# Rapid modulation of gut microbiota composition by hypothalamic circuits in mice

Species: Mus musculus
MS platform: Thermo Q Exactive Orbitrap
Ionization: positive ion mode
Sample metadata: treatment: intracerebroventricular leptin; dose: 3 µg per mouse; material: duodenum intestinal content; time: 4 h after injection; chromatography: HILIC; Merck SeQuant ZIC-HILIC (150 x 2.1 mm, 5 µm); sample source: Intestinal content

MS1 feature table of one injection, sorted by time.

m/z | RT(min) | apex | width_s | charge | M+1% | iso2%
61.040 | 30.58 | 2.8e5 | 42 | - | - | -
83.079 | 30.58 | 6.2e4 | 13 | - | - | -
108.068 | 30.63 | 6.4e5 | 62 | - | - | -
98.060 | 30.63 | 2.8e5 | 97 | - | - | -
84.044 | 30.63 | 9.7e4 | 78 | - | - | -
114.062 | 30.63 | 7.1e4 | 116 | - | - | -
310.310 | 30.69 | 3.3e4 | 175 | - | - | -
83.081 | 30.80 | 1.6e5 | 52 | - | - | -
105.042 | 30.96 | 1.0e6 | 19 | - | - | -
82.053 | 30.96 | 7.5e4 | 45 | - | - | -
130.159 | 31.01 | 8.8e5 | 29 | - | - | -
104.071 | 31.01 | 4.7e5 | 35 | - | - | -
79.990 | 31.01 | 3.8e5 | 13 | - | - | -
66.034 | 31.01 | 1.7e5 | 16 | - | - | -
84.066 | 31.01 | 6.8e4 | 55 | - | - | -
154.061 | 31.01 | 4.1e4 | 142 | - | - | -
137.046 | 31.07 | 6.3e5 | 39 | - | - | -
61.040 | 31.07 | 2.3e5 | 16 | - | - | -
84.081 | 31.23 | 1.3e6 | 26 | - | - | -
72.081 | 31.23 | 8.5e5 | 16 | - | - | -
84.057 | 31.23 | 5.0e5 | 129 | - | - | -
79.990 | 31.23 | 4.0e5 | 16 | - | - | -
108.068 | 31.28 | 6.1e5 | 32 | - | - | -
94.053 | 31.28 | 4.8e5 | 97 | - | - | -
62.060 | 31.28 | 2.0e5 | 19 | - | - | -
79.990 | 31.50 | 3.6e5 | 16 | - | - | -
60.081 | 31.50 | 3.2e5 | 19 | - | - | -
84.044 | 31.50 | 9.5e4 | 16 | - | - | -
82.048 | 31.55 | 7.3e5 | 29 | - | - | -
123.055 | 31.71 | 4.9e5 | 42 | - | - | -
61.040 | 31.71 | 2.6e5 | 42 | - | - | -
82.053 | 31.71 | 7.7e4 | 16 | - | - | -
96.057 | 31.71 | 5.6e4 | 13 | - | - | -
114.062 | 31.71 | 5.4e4 | 61 | - | - | -
137.046 | 31.76 | 6.0e5 | 23 | - | - | -
104.071 | 31.76 | 4.8e5 | 32 | - | - | -
98.060 | 31.87 | 2.8e5 | 13 | - | - | -
130.159 | 31.93 | 1.1e6 | 58 | - | - | -
137.046 | 31.93 | 5.6e5 | 13 | - | - | -
84.044 | 32.03 | 9.8e4 | 26 | - | - | -
